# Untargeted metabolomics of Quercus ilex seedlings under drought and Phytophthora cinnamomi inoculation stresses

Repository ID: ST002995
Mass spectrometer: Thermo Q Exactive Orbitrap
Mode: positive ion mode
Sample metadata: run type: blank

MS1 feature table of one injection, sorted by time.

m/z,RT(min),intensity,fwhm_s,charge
235.0097,12.00,3.5e5,2,-
220.8906,12.00,3.3e5,2,-
547.3985,12.01,8.7e5,2,-
155.0007,12.01,4.4e5,8,-
254.8989,12.01,4.1e5,7,-
424.8450,12.01,4.1e5,9,-
167.9878,12.02,4.2e5,7,-
185.1062,12.02,3.7e5,7,-
293.9341,12.02,3.2e5,4,-
150.1275,12.02,4.9e5,50,-
197.0060,12.02,4.5e5,20,-
165.0883,12.02,3.7e5,4,-
113.0958,12.02,3.6e5,3,-
554.4615,12.03,3.9e5,6,-
173.0350,12.03,3.6e5,6,-
565.3827,12.03,5.4e5,2,-
266.9339,12.03,3.7e5,9,-
136.0041,12.03,3.6e5,3,-
475.4137,12.04,1.1e6,3,-
701.4084,12.04,1.1e6,2,1
736.5419,12.04,1.0e6,2,-
559.3660,12.04,1.0e6,2,-
731.4905,12.04,9.2e5,2,-
383.2294,12.04,5.4e5,2,-
680.4797,12.04,5.2e5,1,-
302.9362,12.04,4.9e5,40,-
184.9292,12.04,3.8e5,2,-
130.0554,12.04,3.4e5,2,-
120.1017,12.04,3.2e5,3,-
284.9865,12.04,3.9e5,3,-
487.3597,12.04,3.6e5,7,-
486.8664,12.05,9.3e5,107,-
242.8726,12.05,4.1e5,14,-
193.1309,12.05,3.7e5,8,-
201.1014,12.06,8.5e5,3,-
628.8580,12.06,6.7e5,104,-
96.0417,12.06,4.6e5,3,-
251.1248,12.06,3.7e5,3,-
173.9611,12.06,3.7e5,4,-
133.9585,12.06,5.3e5,74,-
331.1583,12.06,4.3e5,15,-
285.1669,12.06,3.9e5,2,-
167.9877,12.06,3.8e5,2,-
159.0152,12.07,9.4e5,2,-
83.0101,12.07,7.3e5,78,-
349.1826,12.07,4.0e5,30,-
504.8666,12.07,3.6e5,3,-
127.0476,12.07,3.3e5,3,-
346.9569,12.07,4.7e5,4,-
167.9824,12.07,4.2e5,2,-
302.9634,12.07,3.6e5,2,-
198.9849,12.08,3.5e5,2,-
118.9816,12.08,1.2e6,110,-
201.1221,12.08,3.7e5,1,-
257.1356,12.08,3.1e5,2,-
124.0755,12.09,5.8e5,17,-
337.2345,12.09,4.6e5,6,-
346.9101,12.09,3.8e5,4,-
502.8388,12.10,4.4e5,30,-
249.1837,12.10,3.6e5,1,-
185.9583,12.10,3.6e5,4,-
159.0154,12.10,1.2e6,3,-
353.2445,12.10,5.8e5,34,-
267.1564,12.10,4.1e5,4,-
253.1769,12.11,4.5e5,10,-
136.9308,12.11,4.3e5,23,-
140.0679,12.11,4.0e5,7,-
292.9240,12.11,5.3e5,16,-
124.9721,12.12,4.0e5,5,-
403.1906,12.12,3.6e5,6,-
301.1590,12.12,3.1e5,6,-
201.1018,12.13,9.4e5,4,-
133.0393,12.13,8.1e5,4,-
696.8455,12.13,4.8e5,24,-
302.9633,12.13,4.5e5,6,-
231.9635,12.13,4.1e5,5,-
221.9376,12.13,4.1e5,4,-
202.9457,12.13,4.0e5,7,-
90.0911,12.13,3.8e5,4,-
131.1621,12.13,3.6e5,2,-
269.2083,12.13,3.4e5,5,-
249.0642,12.13,4.3e5,4,-
341.2658,12.14,4.7e5,3,-
156.0264,12.14,3.5e5,2,-
214.9987,12.14,3.4e5,5,-
130.0554,12.14,3.2e5,4,-
201.1000,12.14,9.6e5,8,-
133.0293,12.14,8.1e5,8,-
249.1093,12.14,8.0e5,133,-
124.9756,12.14,5.5e5,96,-
928.6940,12.14,4.4e5,20,-
185.1062,12.14,4.0e5,10,-
442.3002,12.14,3.7e5,6,-
217.0681,12.15,3.9e5,7,-
285.1668,12.15,3.8e5,4,-
297.2398,12.15,3.3e5,4,-
261.1305,12.15,1.1e6,120,-
554.8537,12.15,6.7e5,104,-
142.1588,12.15,5.3e5,28,-
305.1566,12.16,7.7e5,91,-
331.2083,12.16,6.0e5,10,-
158.9974,12.16,4.6e5,12,-
235.0097,12.16,4.2e5,10,-
293.9342,12.16,3.7e5,7,-
200.9733,12.16,3.4e5,3,-
213.0730,12.16,3.3e5,2,-
322.8864,12.16,4.1e5,3,-
210.0064,12.16,4.0e5,4,-
346.9099,12.16,3.9e5,4,-
173.0207,12.16,3.7e5,7,-
318.1178,12.17,4.7e5,20,-
316.2114,12.17,4.4e5,11,-
193.0082,12.17,3.5e5,6,-
758.2204,12.17,5.6e5,2,-
217.0318,12.17,3.9e5,2,-
281.1719,12.17,3.4e5,3,-
418.8791,12.18,1.3e6,104,-
159.0154,12.18,1.1e6,2,-
128.1431,12.18,4.6e5,7,-
116.9900,12.18,1.2e6,14,-
133.0396,12.18,7.9e5,4,-
267.1928,12.18,3.4e5,4,-
571.4324,12.19,5.4e5,2,-
167.0646,12.19,4.3e5,17,-
174.0814,12.19,4.3e5,11,-
116.9899,12.20,1.2e6,8,-
85.9628,12.20,3.3e5,5,-
267.1199,12.20,3.3e5,2,-
159.0154,12.20,9.3e5,4,-
346.9571,12.20,4.9e5,7,-
91.9798,12.20,4.6e5,30,-
144.0628,12.21,7.2e5,107,-
508.8559,12.21,4.9e5,57,-
128.0679,12.21,3.5e5,3,-
130.0554,12.21,4.4e5,3,-
184.9292,12.21,4.3e5,9,-
269.2083,12.21,3.3e5,3,-
369.1279,12.22,5.5e5,54,-
259.0936,12.22,5.3e5,89,-
120.9943,12.22,4.9e5,60,-
569.4533,12.22,4.6e5,2,-
133.0411,12.22,4.6e5,3,-
254.8990,12.22,4.6e5,13,-
502.8388,12.22,4.3e5,6,-
123.0994,12.22,4.1e5,4,-
159.9680,12.22,3.4e5,3,-
217.0681,12.22,3.8e5,3,-
155.0007,12.23,3.8e5,12,-
225.1457,12.24,6.7e5,115,-
149.0070,12.24,1.8e6,16,-
197.1145,12.24,4.5e5,29,-
225.9993,12.24,4.4e5,14,-
647.5685,12.24,3.6e5,3,-
219.1739,12.24,3.6e5,4,-
233.0866,12.24,3.5e5,4,-
337.2344,12.24,2.9e5,2,-
101.0595,12.25,3.9e5,2,-
228.9780,12.25,3.6e5,4,-
346.9102,12.25,3.1e5,3,-
133.0394,12.25,8.9e5,8,-
356.8576,12.25,5.8e5,23,-
124.9373,12.25,4.1e5,3,-
210.0064,12.26,3.5e5,2,-
235.0097,12.27,4.8e5,3,-
89.9608,12.27,3.3e5,1,-
87.9604,12.27,3.1e5,2,-
159.0155,12.27,9.2e5,3,-
176.0583,12.27,3.2e5,3,-
160.0452,12.28,1.2e6,80,-
200.9734,12.28,3.8e5,7,-
185.9582,12.28,3.6e5,5,-
122.0809,12.28,3.5e5,4,-
114.0398,12.28,3.4e5,6,-
240.9249,12.28,3.3e5,5,-
424.8960,12.28,2.3e6,116,-
241.0288,12.28,5.3e5,31,-
492.8322,12.28,3.9e5,3,-
249.1835,12.28,3.2e5,2,-
201.0998,12.29,9.4e5,6,-
133.0296,12.29,9.3e5,5,-
155.0535,12.29,7.1e5,124,-
223.0936,12.29,4.5e5,14,-
508.8562,12.29,3.7e5,4,-
278.8929,12.29,3.6e5,5,-
130.0554,12.29,3.5e5,2,-
130.1224,12.29,7.2e5,65,-
302.9632,12.29,4.9e5,1,-
113.0958,12.29,4.3e5,3,-
634.8750,12.29,4.1e5,5,-
267.1199,12.29,4.0e5,3,-
187.0573,12.29,3.5e5,3,-
136.9693,12.30,4.3e5,7,-
210.0064,12.30,4.5e5,3,-
289.9249,12.30,4.3e5,15,-
221.9376,12.30,4.0e5,6,-
173.9611,12.30,3.8e5,3,-
140.9615,12.30,3.2e5,3,-
569.4324,12.31,3.3e5,3,-
230.9658,12.31,5.8e5,106,-
96.0418,12.31,4.3e5,15,-
